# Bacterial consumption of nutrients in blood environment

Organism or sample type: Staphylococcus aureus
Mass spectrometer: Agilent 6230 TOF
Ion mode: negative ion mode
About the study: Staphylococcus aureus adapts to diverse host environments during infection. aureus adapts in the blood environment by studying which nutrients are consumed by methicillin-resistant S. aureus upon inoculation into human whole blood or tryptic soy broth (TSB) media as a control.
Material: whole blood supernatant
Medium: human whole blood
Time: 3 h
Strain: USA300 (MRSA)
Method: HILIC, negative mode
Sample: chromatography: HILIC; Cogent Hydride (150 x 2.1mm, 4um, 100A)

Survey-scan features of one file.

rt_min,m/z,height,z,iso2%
2.99,511.068,7.2e3,-,-
2.99,180.031,7.1e3,-,-
2.99,475.152,6.7e3,-,-
2.99,239.019,6.4e3,-,-
3.00,576.268,3.0e4,1,-
3.00,418.117,2.7e4,1,-
3.00,551.082,1.4e4,-,-
3.00,304.087,7.2e3,-,-
3.00,263.054,7.2e3,-,-
3.00,696.229,6.9e3,-,-
3.00,283.135,6.6e3,-,-
3.00,267.060,6.3e3,-,-
3.02,847.694,1.0e4,-,-
3.02,248.040,7.3e3,-,-
3.02,875.725,6.7e3,-,-
3.02,536.243,6.6e3,-,-
3.04,195.043,1.7e4,-,-
3.04,218.035,9.5e3,-,-
3.04,493.221,6.8e3,-,-
3.04,519.245,6.5e3,-,-
3.04,124.001,6.4e3,-,-
3.05,505.246,1.7e4,-,-
3.05,1011.653,1.7e4,1,40
3.05,1026.671,1.1e4,-,-
3.05,254.975,8.7e3,-,-
3.05,275.070,7.9e3,-,-
3.05,314.168,7.5e3,-,-
3.05,492.233,7.5e3,-,-
3.05,534.238,6.3e3,-,-
3.05,342.054,6.2e3,-,-
3.07,417.075,2.3e4,-,-
3.07,694.217,8.9e3,-,-
3.07,596.240,8.5e3,-,-
3.07,236.091,8.1e3,-,-
3.07,362.943,7.6e3,-,-
3.07,488.142,6.3e3,-,-
3.09,574.253,3.7e4,1,-
3.09,477.269,2.1e4,-,-
3.09,179.053,1.4e4,-,-
3.09,353.202,8.2e3,-,-
3.09,190.019,7.3e3,-,-
3.09,848.699,6.8e3,-,-
3.09,226.054,6.2e3,-,-
3.09,333.064,6.2e3,-,-
3.10,63.992,3.5e4,-,-
3.10,133.939,2.1e4,-,-
3.10,550.253,2.0e4,1,-
3.10,1025.667,1.6e4,-,-
3.10,336.886,1.3e4,-,-
3.10,243.047,1.1e4,-,-
3.10,240.005,8.0e3,-,-
3.10,572.241,7.2e3,-,-
3.12,984.995,1.3e4,-,-
3.12,201.800,1.2e4,-,-
3.12,400.912,6.6e3,-,-
3.14,452.276,3.5e4,1,-
3.14,183.022,9.4e3,-,-
3.14,219.050,8.8e3,-,-
3.14,167.015,7.5e3,-,-
3.14,576.803,7.0e3,-,-
3.14,247.043,6.7e3,-,-
3.14,253.043,6.2e3,-,-
3.15,107.992,2.3e4,-,-
3.15,235.088,1.0e4,-,-
3.15,456.845,9.4e3,-,-
3.15,445.138,9.2e3,-,-
3.15,218.967,8.9e3,-,-
3.15,174.959,8.2e3,-,-
3.15,394.844,7.7e3,-,-
3.15,317.027,7.1e3,-,-
3.15,473.127,6.4e3,-,-
3.15,204.033,6.4e3,-,-
3.19,221.952,1.5e4,-,-
3.19,212.013,1.1e4,-,-
3.19,274.894,8.3e3,-,-
3.20,165.020,2.5e4,-,-
3.20,252.907,1.4e4,-,-
3.20,171.831,1.1e4,-,-
3.20,201.043,9.7e3,-,-
3.20,445.129,7.5e3,-,-
3.20,323.163,6.8e3,-,-
3.20,238.958,6.7e3,-,-
3.22,133.943,2.4e4,-,-
3.22,237.078,1.4e4,-,-
3.22,156.864,1.3e4,-,-
3.22,588.110,1.0e4,-,-
3.22,166.015,9.6e3,-,-
3.22,174.837,7.3e3,-,-
3.22,622.233,6.4e3,-,-
3.22,193.814,6.4e3,-,-
3.24,157.862,2.0e4,-,-
3.24,157.008,1.7e4,-,-
3.24,138.887,9.2e3,-,-
3.24,219.053,7.6e3,-,-
3.25,378.239,2.0e4,1,-
3.25,239.946,1.3e4,-,-
3.25,178.930,7.5e3,-,-
3.25,529.106,6.2e3,-,-
3.27,144.033,2.2e4,-,-
3.27,156.922,9.1e3,-,-
